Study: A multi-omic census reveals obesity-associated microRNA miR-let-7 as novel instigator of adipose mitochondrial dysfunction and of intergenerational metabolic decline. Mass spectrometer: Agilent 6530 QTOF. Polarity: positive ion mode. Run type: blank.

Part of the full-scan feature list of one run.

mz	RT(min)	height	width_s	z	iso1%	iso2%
201.202	6.88	1.2e3	3	-	-	-
805.494	6.88	1.2e3	3	-	-	-
360.342	6.88	9.1e2	3	-	-	-
205.143	6.88	8.8e2	7	-	-	-
357.194	6.88	7.9e2	5	-	-	-
178.122	6.89	1.5e3	13	-	-	-
968.619	6.89	1.0e3	6	1	66	-
726.558	6.89	9.3e2	18	-	-	-
804.487	6.89	2.0e3	5	-	-	-
197.153	6.89	1.3e3	3	-	-	-
379.263	6.89	1.2e3	7	-	-	-
57.071	6.89	1.1e3	15	-	-	-
294.181	6.89	8.3e2	4	-	-	-
809.448	6.89	8.1e2	4	-	-	-
927.504	6.89	7.9e2	3	1	52	-
145.080	6.90	3.1e3	4	-	-	-
136.056	6.90	1.4e3	11	-	-	-
481.247	6.90	1.2e3	3	-	-	-
118.088	6.90	1.2e3	6	-	-	-
319.224	6.91	2.6e3	21	-	-	-
327.200	6.91	1.2e3	5	-	-	-
731.602	6.91	1.0e3	30	-	-	-
147.111	6.91	8.4e2	3	-	-	-
328.081	6.91	2.1e3	2	-	-	-
335.219	6.91	1.4e3	4	-	-	-
426.317	6.91	1.2e3	2	-	-	-
644.458	6.91	1.1e3	4	-	-	-
459.275	6.91	8.9e2	9	-	-	-
314.270	6.92	1.1e3	10	-	-	-
99.969	6.92	1.0e3	9	-	-	-
159.025	6.92	9.8e2	15	-	-	-
441.529	6.92	7.9e2	2	-	-	-
766.536	6.92	7.6e2	7	-	-	-
704.576	6.92	2.0e3	34	1	37	-
355.274	6.92	1.1e3	3	-	-	-
116.107	6.92	1.1e3	5	-	-	-
397.239	6.92	8.8e2	3	-	-	-
284.328	6.92	8.3e2	6	-	-	-
195.124	6.93	1.7e3	43	-	-	-
443.304	6.93	2.0e3	24	-	-	-
331.212	6.93	8.3e2	7	-	-	-
395.251	6.94	1.3e3	4	-	-	-
732.548	6.94	1.0e3	5	-	-	-
456.310	6.94	9.7e2	4	-	-	-
457.164	6.94	8.9e2	13	-	-	-
173.081	6.94	9.1e2	3	-	-	-
766.525	6.94	8.2e2	7	-	-	-
145.079	6.95	3.1e3	16	-	-	-
722.506	6.95	9.9e2	3	-	-	-
333.203	6.95	9.5e2	7	-	-	-
116.105	6.95	9.1e2	4	-	-	-
997.692	6.95	8.2e2	18	-	-	-
435.330	6.95	7.8e2	4	-	-	-
732.563	6.96	8.9e2	9	-	-	-
924.013	6.96	7.8e2	13	-	-	-
273.168	6.96	1.2e3	12	-	-	-
281.244	6.96	9.4e2	8	-	-	-
339.274	6.96	8.3e2	3	-	-	-
263.077	6.97	1.7e3	11	-	-	-
276.233	6.97	1.4e3	3	-	-	-
173.078	6.97	1.1e3	12	-	-	-
140.068	6.97	9.8e2	21	-	-	-
200.235	6.97	7.9e2	6	-	-	-
894.498	6.97	9.7e2	5	1	50	-
304.298	6.97	9.2e2	10	-	-	-
366.245	6.98	2.5e3	2	-	-	-
416.301	6.98	1.3e3	4	-	-	-
481.244	6.98	9.6e2	5	-	-	-
144.035	6.98	9.2e2	12	-	-	-
59.061	6.98	2.3e3	9	-	-	-
367.239	6.98	2.0e3	1	-	-	-
453.518	6.98	1.5e3	3	-	-	-
268.311	6.98	1.4e3	2	-	-	-
707.459	6.98	1.2e3	2	1	53	-
411.255	6.98	9.4e2	5	-	-	-
104.039	6.98	8.5e2	5	-	-	-
102.080	6.99	1.0e3	2	-	-	-
833.594	6.99	9.5e2	5	-	-	-
340.271	6.99	8.3e2	2	-	-	-
456.313	6.99	8.2e2	2	-	-	-
131.163	6.99	8.0e2	12	-	-	-
341.364	6.99	8.5e2	6	-	-	-
341.282	7.00	1.5e3	21	-	-	-
487.171	7.00	1.1e3	8	-	-	-
64.103	7.00	1.1e3	45	-	-	-
332.328	7.00	9.1e2	10	-	-	-
900.444	7.00	7.8e2	23	-	-	-
352.335	7.00	1.7e3	2	-	-	-
758.565	7.00	8.8e2	23	-	-	-
731.589	7.00	8.0e2	5	-	-	-
298.349	7.00	7.6e2	3	-	-	-
221.155	7.01	2.8e3	2	-	-	-
238.181	7.01	2.1e3	7	-	-	-
319.227	7.01	1.7e3	3	-	-	-
314.264	7.01	1.0e3	4	-	-	-
116.106	7.01	1.0e3	4	-	-	-
355.270	7.01	9.0e2	16	-	-	-
353.244	7.01	8.8e2	3	-	-	-
980.582	7.02	1.6e3	4	1	51	-
458.278	7.02	1.5e3	11	-	-	-
867.485	7.02	1.0e3	5	1	60	-
116.108	7.02	8.3e2	4	-	-	-
414.429	7.03	2.1e3	3	-	-	-
980.592	7.03	1.4e3	5	1	62	-
392.169	7.03	1.3e3	2	-	-	-
103.133	7.03	1.2e3	3	-	-	-
415.428	7.03	8.5e2	3	-	-	-
391.282	7.03	1.8e3	10	-	-	-
455.311	7.03	1.6e3	4	-	-	-
337.230	7.03	1.4e3	16	-	-	-
298.344	7.03	1.1e3	19	-	-	-
448.346	7.03	8.6e2	18	-	-	-
862.528	7.04	2.0e3	3	1	41	28
396.326	7.04	1.1e3	2	-	-	-
1020.769	7.04	1.0e3	6	-	-	-
135.003	7.04	9.4e2	18	-	-	-
321.238	7.04	1.0e3	4	-	-	-
102.080	7.04	8.8e2	4	-	-	-
279.230	7.04	8.1e2	11	-	-	-
162.907	7.05	1.9e3	22	-	-	-
279.156	7.05	8.6e2	2	-	-	-
484.384	7.05	8.5e2	3	-	-	-
722.498	7.05	1.2e3	7	-	-	-
325.288	7.05	9.2e2	3	-	-	-
289.161	7.06	1.0e3	5	-	-	-
339.269	7.06	9.1e2	4	-	-	-
297.246	7.07	1.5e3	2	-	-	-
147.078	7.07	1.4e3	10	-	-	-
136.054	7.07	1.2e3	5	-	-	-
64.082	7.07	2.0e3	104	-	-	-
440.359	7.07	1.1e3	4	-	-	-
901.422	7.07	1.0e3	7	-	-	-
215.127	7.07	8.1e2	13	-	-	-
335.273	7.08	2.3e3	4	-	-	-
392.174	7.08	1.7e3	2	-	-	-
329.204	7.08	1.4e3	7	-	-	-
314.251	7.08	1.4e3	4	-	-	-
901.431	7.08	1.1e3	6	-	-	-
269.209	7.08	1.1e3	6	-	-	-
369.244	7.08	7.7e2	3	-	-	-
90.508	7.08	3.2e3	29	-	-	-
291.253	7.08	3.0e3	5	1	21	-
229.272	7.08	1.3e3	23	-	-	-
383.205	7.08	9.5e2	6	-	-	-
331.258	7.08	9.4e2	2	-	-	-
331.208	7.08	9.4e2	7	-	-	-
810.551	7.08	9.0e2	11	1	54	-
401.289	7.09	1.4e3	3	-	-	-
284.329	7.09	8.9e2	3	-	-	-
481.244	7.09	8.7e2	8	-	-	-
261.133	7.09	1.7e3	24	-	-	-
341.357	7.09	1.2e3	13	-	-	-
702.498	7.09	9.8e2	6	-	-	-
167.033	7.09	9.4e2	6	-	-	-
183.988	7.09	8.5e2	6	-	-	-
395.256	7.09	8.3e2	5	-	-	-
144.033	7.10	9.2e2	13	-	-	-
298.348	7.10	7.8e2	4	-	-	-
417.296	7.10	2.2e3	18	1	27	-
455.304	7.10	1.7e3	5	1	42	-
209.154	7.10	1.2e3	3	-	-	-
435.334	7.10	1.0e3	19	-	-	-
128.151	7.10	8.5e2	9	-	-	-
445.292	7.10	7.9e2	4	-	-	-
426.311	7.11	1.4e3	7	-	-	-
392.285	7.11	8.0e2	4	-	-	-
263.078	7.12	1.8e3	4	-	-	-
257.303	7.12	1.4e3	12	-	-	-
319.224	7.12	1.4e3	13	-	-	-
124.087	7.12	1.6e3	50	-	-	-
279.152	7.12	1.1e3	5	-	-	-
831.422	7.13	1.2e3	3	-	-	-
486.190	7.13	8.9e2	4	-	-	-
200.235	7.13	8.4e2	8	-	-	-
263.075	7.14	1.8e3	2	-	-	-
147.078	7.14	1.3e3	4	-	-	-
159.023	7.14	1.0e3	4	-	-	-
284.328	7.14	9.3e2	7	-	-	-
997.689	7.14	9.0e2	17	1	73	-
366.146	7.14	8.4e2	2	-	-	-
434.203	7.14	7.6e2	2	-	-	-
405.297	7.15	1.4e3	17	-	-	-
351.198	7.15	1.3e3	4	-	-	-
163.075	7.15	1.2e3	3	-	-	-
294.181	7.15	1.2e3	11	-	-	-
173.080	7.15	9.5e2	4	-	-	-
330.264	7.15	3.5e3	6	-	-	-
343.371	7.15	8.0e2	9	-	-	-
704.576	7.16	1.7e3	17	-	-	-
448.349	7.16	9.5e2	8	-	-	-
332.318	7.16	7.6e2	3	-	-	-
485.193	7.16	2.4e3	14	-	-	-
664.459	7.16	9.8e2	4	-	-	-
327.192	7.16	9.1e2	3	-	-	-
406.295	7.16	8.9e2	3	-	-	-
361.221	7.16	8.7e2	3	-	-	-
360.340	7.17	1.1e3	17	-	-	-
352.325	7.18	2.1e3	3	-	-	-
182.191	7.18	1.7e3	31	-	-	-
620.433	7.18	1.3e3	2	-	-	-
